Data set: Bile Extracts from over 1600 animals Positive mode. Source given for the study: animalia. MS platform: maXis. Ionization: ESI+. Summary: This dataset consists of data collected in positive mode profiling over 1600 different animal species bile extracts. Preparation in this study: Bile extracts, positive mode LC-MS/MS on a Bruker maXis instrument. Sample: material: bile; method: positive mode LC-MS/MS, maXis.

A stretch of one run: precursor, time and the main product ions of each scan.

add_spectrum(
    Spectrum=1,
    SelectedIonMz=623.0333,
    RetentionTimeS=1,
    masses=[393.969, 413.975, 415.971, 455.987, 475.994, 477.988, 540.007, 541.009, 558.017, 623.033],
    heights=[21, 17, 13, 21, 23, 39, 100, 11, 30, 89]
)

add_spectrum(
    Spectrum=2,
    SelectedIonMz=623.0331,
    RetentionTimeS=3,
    masses=[393.971, 413.977, 415.971, 455.988, 475.993, 477.993, 540.005, 541.011, 558.016, 623.033],
    heights=[24, 18, 14, 21, 24, 44, 97, 15, 36, 100]
)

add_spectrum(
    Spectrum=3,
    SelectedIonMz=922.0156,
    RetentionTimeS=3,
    masses=[301.136, 353.014, 791.032, 922.018],
    heights=[6, 5, 5, 100]
)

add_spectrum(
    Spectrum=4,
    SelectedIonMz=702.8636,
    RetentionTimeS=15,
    masses=[158.965, 169.987, 216.923, 226.952, 237.975, 294.940, 295.932, 305.961, 362.928, 363.921],
    heights=[21, 41, 9, 100, 16, 6, 12, 35, 9, 5]
)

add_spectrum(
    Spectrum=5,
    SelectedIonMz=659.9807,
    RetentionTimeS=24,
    masses=[122.925, 158.968, 174.938, 184.982, 226.949, 242.923, 252.964, 294.931, 320.954, 388.937],
    heights=[23, 34, 24, 36, 100, 65, 90, 27, 43, 19]
)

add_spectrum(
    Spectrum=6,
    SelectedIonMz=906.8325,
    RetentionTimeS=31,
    masses=[158.965, 226.951, 242.924, 258.901, 362.926, 430.913, 498.893, 566.855, 566.875, 634.879],
    heights=[15, 87, 40, 12, 72, 100, 32, 11, 11, 18]
)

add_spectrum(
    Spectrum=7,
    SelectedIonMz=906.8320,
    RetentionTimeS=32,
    masses=[158.968, 169.991, 226.952, 242.934, 244.919, 362.921, 430.916, 498.896, 566.895, 702.878],
    heights=[16, 6, 100, 8, 7, 22, 39, 10, 10, 8]
)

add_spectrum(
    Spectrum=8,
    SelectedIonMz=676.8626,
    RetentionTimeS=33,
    masses=[158.963, 169.992, 200.955, 216.927, 226.905, 226.954, 242.926, 336.924, 362.932, 378.897],
    heights=[31, 8, 92, 8, 8, 100, 39, 19, 18, 10]
)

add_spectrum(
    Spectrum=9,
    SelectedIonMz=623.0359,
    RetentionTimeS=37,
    masses=[226.954, 331.951, 393.974, 415.963, 455.986, 475.997, 477.988, 540.004, 558.011, 623.033],
    heights=[25, 15, 26, 16, 31, 27, 54, 100, 24, 89]
)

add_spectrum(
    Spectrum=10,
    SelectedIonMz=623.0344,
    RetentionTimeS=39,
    masses=[226.956, 331.956, 393.974, 413.974, 455.987, 475.995, 477.986, 540.003, 558.006, 623.032],
    heights=[19, 19, 29, 17, 21, 16, 40, 100, 28, 76]
)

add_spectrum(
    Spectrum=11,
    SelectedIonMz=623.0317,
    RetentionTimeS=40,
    masses=[331.953, 393.972, 413.975, 415.971, 455.987, 475.997, 477.986, 540.007, 558.026, 623.031],
    heights=[18, 26, 17, 13, 21, 26, 34, 100, 27, 80]
)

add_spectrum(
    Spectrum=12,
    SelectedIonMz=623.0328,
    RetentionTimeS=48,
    masses=[351.956, 393.967, 413.979, 415.974, 455.989, 475.989, 477.987, 540.005, 558.014, 623.036],
    heights=[17, 24, 19, 18, 33, 26, 48, 99, 36, 100]
)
